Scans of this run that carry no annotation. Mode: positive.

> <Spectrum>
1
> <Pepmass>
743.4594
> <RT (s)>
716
#1 148.9972 ... 1000
#2 170.9788 ... 75
#3 263.2358 ... 58
#4 441.2372 ... 56
#5 465.2386 ... 55
#6 467.2549 ... 284
#7 599.5033 ... 408
#8 600.5065 ... 110
#9 615.5760 ... 57
#10 619.4673 ... 66
#11 621.4866 ... 951
#12 622.4858 ... 236
#13 741.4871 ... 60
#14 743.4586 ... 480

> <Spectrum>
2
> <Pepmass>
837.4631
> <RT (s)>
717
#1 226.9533 ... 114
#2 325.2104 ... 58
#3 467.2515 ... 49
#4 489.2394 ... 45
#5 769.4756 ... 1000
#6 770.4824 ... 600
#7 771.4854 ... 134
#8 772.4897 ... 35

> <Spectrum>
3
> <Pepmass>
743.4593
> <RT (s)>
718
#1 148.9976 ... 1000
#2 167.0087 ... 106
#3 170.9776 ... 61
#4 263.2379 ... 70
#5 299.1986 ... 54
#6 467.2496 ... 253
#7 485.2643 ... 51
#8 489.2381 ... 74
#9 599.5052 ... 475
#10 600.5055 ... 103
#11 621.4861 ... 949
#12 622.4881 ... 222
#13 639.4927 ... 52
#14 743.4540 ... 460

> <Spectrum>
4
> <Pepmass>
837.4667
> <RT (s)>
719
#1 158.9652 ... 45
#2 226.9541 ... 98
#3 325.2091 ... 83
#4 467.2520 ... 45
#5 489.2367 ... 50
#6 767.4548 ... 30
#7 769.4771 ... 1000
#8 769.5846 ... 37
#9 770.4807 ... 527
#10 771.4855 ... 125
#11 772.4844 ... 31

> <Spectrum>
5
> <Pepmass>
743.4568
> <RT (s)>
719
#1 123.1168 ... 48
#2 148.9978 ... 882
#3 263.2361 ... 46
#4 325.2128 ... 57
#5 467.2512 ... 196
#6 468.2632 ... 45
#7 485.2614 ... 54
#8 597.4939 ... 50
#9 599.5060 ... 454
#10 600.4988 ... 89
#11 621.4852 ... 1000
#12 622.4912 ... 344
#13 639.4878 ... 49
#14 743.4650 ... 395

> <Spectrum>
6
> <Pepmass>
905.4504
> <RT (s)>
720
#1 226.9506 ... 49
#2 769.4758 ... 1000
#3 770.4800 ... 640
#4 771.4869 ... 156

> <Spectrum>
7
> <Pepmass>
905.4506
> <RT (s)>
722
#1 226.9508 ... 111
#2 325.2154 ... 54
#3 769.4734 ... 1000
#4 770.4814 ... 458
#5 771.4879 ... 124

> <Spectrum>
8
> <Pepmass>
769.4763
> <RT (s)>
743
#1 158.9647 ... 11
#2 170.9789 ... 73
#3 226.9508 ... 21
#4 325.2096 ... 142
#5 326.2121 ... 26
#6 433.2079 ... 25
#7 467.2544 ... 115
#8 468.2565 ... 33
#9 489.2335 ... 144
#10 490.2413 ... 47
#11 491.2362 ... 12
#12 507.2523 ... 9
#13 767.4613 ... 12
#14 769.4750 ... 1000

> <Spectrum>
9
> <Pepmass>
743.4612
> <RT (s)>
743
#1 123.1153 ... 56
#2 148.9976 ... 934
#3 167.0072 ... 88
#4 263.2363 ... 46
#5 467.2552 ... 215
#6 485.2593 ... 58
#7 489.2249 ... 54
#8 599.5052 ... 332
#9 600.5059 ... 136
#10 621.4865 ... 1000
#11 622.4919 ... 250
#12 639.4908 ... 73
#13 741.4792 ... 61
#14 743.4625 ... 347

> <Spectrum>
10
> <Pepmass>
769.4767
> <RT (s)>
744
#1 158.9645 ... 15
#2 170.9785 ... 63
#3 211.0103 ... 15
#4 226.9494 ... 22
#5 325.2120 ... 189
#6 326.2161 ... 43
#7 433.2081 ... 15
#8 467.2527 ... 127
#9 468.2599 ... 27
#10 489.2350 ... 183
#11 490.2379 ... 58
#12 744.4937 ... 12
#13 767.4587 ... 22
#14 769.4766 ... 1000

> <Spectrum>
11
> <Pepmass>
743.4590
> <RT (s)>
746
#1 95.0838 ... 51
#2 109.1023 ... 66
#3 148.9971 ... 1000
#4 226.9535 ... 47
#5 263.2402 ... 105
#6 465.2404 ... 72
#7 467.2530 ... 213
#8 599.5052 ... 354
#9 600.5068 ... 93
#10 621.4883 ... 857
#11 622.4913 ... 225
#12 639.4933 ... 94
#13 741.4935 ... 47
#14 743.4593 ... 186

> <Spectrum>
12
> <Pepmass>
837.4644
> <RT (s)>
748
#1 226.9494 ... 43
#2 325.2114 ... 71
#3 467.2530 ... 73
#4 489.2359 ... 87
#5 490.2351 ... 19
#6 769.4766 ... 1000
#7 770.4799 ... 542
#8 771.4849 ... 155

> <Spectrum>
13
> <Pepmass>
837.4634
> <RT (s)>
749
#1 170.9785 ... 20
#2 226.9511 ... 73
#3 325.2124 ... 77
#4 467.2575 ... 45
#5 489.2382 ... 46
#6 490.2368 ... 30
#7 769.4771 ... 1000
#8 770.4803 ... 448
#9 771.4872 ... 156

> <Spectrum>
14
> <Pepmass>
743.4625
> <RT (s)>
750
#1 148.9975 ... 1000
#2 167.0073 ... 87
#3 263.2379 ... 46
#4 301.2096 ... 46
#5 465.2418 ... 49
#6 467.2541 ... 226
#7 485.2665 ... 79
#8 599.5051 ... 527
#9 600.5085 ... 66
#10 621.4868 ... 876
#11 622.4919 ... 245
#12 639.4996 ... 77
#13 741.4948 ... 61
#14 743.4605 ... 246

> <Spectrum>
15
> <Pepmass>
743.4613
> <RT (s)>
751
#1 148.9973 ... 909
#2 167.0064 ... 54
#3 263.2370 ... 67
#4 301.2169 ... 49
#5 443.2528 ... 52
#6 465.2295 ... 45
#7 467.2492 ... 223
#8 468.2590 ... 42
#9 599.5029 ... 433
#10 600.5150 ... 115
#11 621.4846 ... 1000
#12 622.4907 ... 246
#13 639.4965 ... 47
#14 743.4620 ... 386

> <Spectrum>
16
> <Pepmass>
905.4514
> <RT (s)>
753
#1 226.9535 ... 54
#2 325.2087 ... 35
#3 467.2567 ... 73
#4 489.2374 ... 44
#5 769.4741 ... 1000
#6 770.4811 ... 616
#7 771.4811 ... 111
#8 837.4705 ... 43
#9 838.4643 ... 55
#10 901.6420 ... 50
#11 902.1323 ... 85
#12 902.6233 ... 51

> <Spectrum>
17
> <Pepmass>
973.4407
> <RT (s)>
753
#1 226.9503 ... 153
#2 769.4772 ... 1000
#3 770.4797 ... 356
#4 771.4798 ... 156
#5 772.4885 ... 55
#6 837.4731 ... 90
#7 838.4633 ... 55

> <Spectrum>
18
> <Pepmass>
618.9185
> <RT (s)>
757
#1 195.9691 ... 124
#2 226.9530 ... 136
#3 235.9604 ... 158
#4 289.9431 ... 165
#5 393.9676 ... 213
#6 413.9706 ... 161
#7 415.9720 ... 236
#8 455.9875 ... 127
#9 475.9897 ... 227
#10 477.9926 ... 507
#11 540.0040 ... 1000
#12 558.0185 ... 346
#13 615.5815 ... 277
#14 616.5784 ... 294

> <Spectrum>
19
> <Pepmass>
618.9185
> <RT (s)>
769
#1 226.9548 ... 172
#2 289.9443 ... 205
#3 351.9619 ... 141
#4 475.9880 ... 237
#5 477.9898 ... 471
#6 540.0084 ... 1000
#7 541.0095 ... 183
#8 558.0189 ... 323
#9 615.5828 ... 218
#10 616.5941 ... 153

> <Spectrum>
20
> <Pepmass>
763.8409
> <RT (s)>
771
#1 158.9671 ... 165
#2 170.9775 ... 200
#3 216.9236 ... 125
#4 226.9522 ... 189
#5 325.2112 ... 305
#6 433.2147 ... 141
#7 447.8501 ... 165
#8 467.2558 ... 270
#9 489.2345 ... 502
#10 748.5068 ... 112
#11 761.5964 ... 110
#12 763.8413 ... 1000

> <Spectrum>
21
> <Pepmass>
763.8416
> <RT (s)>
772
#1 226.9465 ... 102
#2 317.8812 ... 132
#3 325.2089 ... 431
#4 467.2528 ... 242
#5 489.2349 ... 272
#6 748.8333 ... 81
#7 763.8434 ... 1000

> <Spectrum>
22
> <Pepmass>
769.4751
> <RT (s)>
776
#1 158.9628 ... 15
#2 170.9807 ... 69
#3 211.0099 ... 21
#4 226.9499 ... 36
#5 325.2120 ... 154
#6 326.2147 ... 31
#7 433.2097 ... 20
#8 467.2536 ... 127
#9 468.2585 ... 25
#10 487.2217 ... 12
#11 489.2350 ... 163
#12 490.2408 ... 52
#13 767.4568 ... 13
#14 769.4754 ... 1000

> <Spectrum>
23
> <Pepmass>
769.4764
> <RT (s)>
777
#1 170.9794 ... 28
#2 226.9518 ... 29
#3 317.8716 ... 14
#4 325.2102 ... 151
#5 326.2143 ... 28
#6 327.2262 ... 11
#7 433.2112 ... 12
#8 467.2551 ... 106
#9 468.2581 ... 32
#10 489.2363 ... 163
#11 490.2403 ... 29
#12 507.2392 ... 14
#13 767.4666 ... 10
#14 769.4760 ... 1000

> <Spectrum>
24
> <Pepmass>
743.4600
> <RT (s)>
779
#1 148.9971 ... 1000
#2 167.0094 ... 47
#3 170.9781 ... 48
#4 263.2400 ... 45
#5 301.2158 ... 50
#6 465.2399 ... 145
#7 467.2581 ... 176
#8 485.2651 ... 58
#9 487.2168 ... 54
#10 599.5045 ... 414
#11 600.5051 ... 124
#12 621.4871 ... 940
#13 622.4870 ... 264
#14 743.4607 ... 854

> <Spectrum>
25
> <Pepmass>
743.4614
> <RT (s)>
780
#1 148.9980 ... 1000
#2 170.9820 ... 64
#3 263.2400 ... 82
#4 301.2127 ... 150
#5 323.1956 ... 73
#6 465.2399 ... 148
#7 467.2532 ... 193
#8 485.2661 ... 100
#9 487.2221 ... 124
#10 599.5046 ... 396
#11 600.5092 ... 69
#12 621.4893 ... 882
#13 622.4874 ... 240
#14 743.4591 ... 882

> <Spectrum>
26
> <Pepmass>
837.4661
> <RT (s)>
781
#1 158.9671 ... 27
#2 226.9514 ... 37
#3 325.2181 ... 55
#4 467.2615 ... 24
#5 489.2402 ... 23
#6 490.2461 ... 29
#7 769.3749 ... 27
#8 769.4775 ... 1000
#9 770.4789 ... 447
#10 771.4868 ... 122

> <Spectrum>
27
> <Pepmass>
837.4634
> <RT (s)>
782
#1 170.9840 ... 28
#2 216.9230 ... 43
#3 226.9510 ... 65
#4 325.2083 ... 84
#5 467.2576 ... 42
#6 489.2376 ... 99
#7 769.4761 ... 1000
#8 770.4791 ... 540
#9 771.4863 ... 134
#10 772.4821 ... 38

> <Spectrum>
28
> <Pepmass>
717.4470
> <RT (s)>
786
#1 124.9376 ... 100
#2 148.9978 ... 359
#3 437.2043 ... 214
#4 461.2052 ... 284
#5 465.2417 ... 121
#6 573.4814 ... 201
#7 575.5021 ... 125
#8 595.4722 ... 313
#9 596.4703 ... 94
#10 619.4692 ... 135
#11 620.4771 ... 81
#12 621.4836 ... 87
#13 623.5009 ... 95
#14 717.4445 ... 1000

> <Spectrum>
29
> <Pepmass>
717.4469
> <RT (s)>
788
#1 120.9675 ... 122
#2 142.9482 ... 104
#3 148.9958 ... 321
#4 437.2060 ... 181
#5 461.2032 ... 244
#6 573.4905 ... 214
#7 575.5035 ... 385
#8 576.5069 ... 150
#9 595.4720 ... 276
#10 596.4669 ... 116
#11 601.5239 ... 114
#12 623.5057 ... 106
#13 715.4193 ... 89
#14 717.4460 ... 1000

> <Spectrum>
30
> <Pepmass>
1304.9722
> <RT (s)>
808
#1 622.0278 ... 71
#2 681.9530 ... 80
#3 701.9603 ... 1000
#4 702.9645 ... 204
#5 703.9604 ... 475
#6 704.9557 ... 52
#7 711.9608 ... 96
#8 713.9523 ... 43
#9 1304.9890 ... 97

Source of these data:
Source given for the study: food metagenome
MS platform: maXis
This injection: method: C18 reversed-phase UHPLC, maXis Impact, positive mode; extract: ethanol; time: Day 4; material: tomato
Project: Sytem wide MS class 2018 FoodOmics - Full
Keywords: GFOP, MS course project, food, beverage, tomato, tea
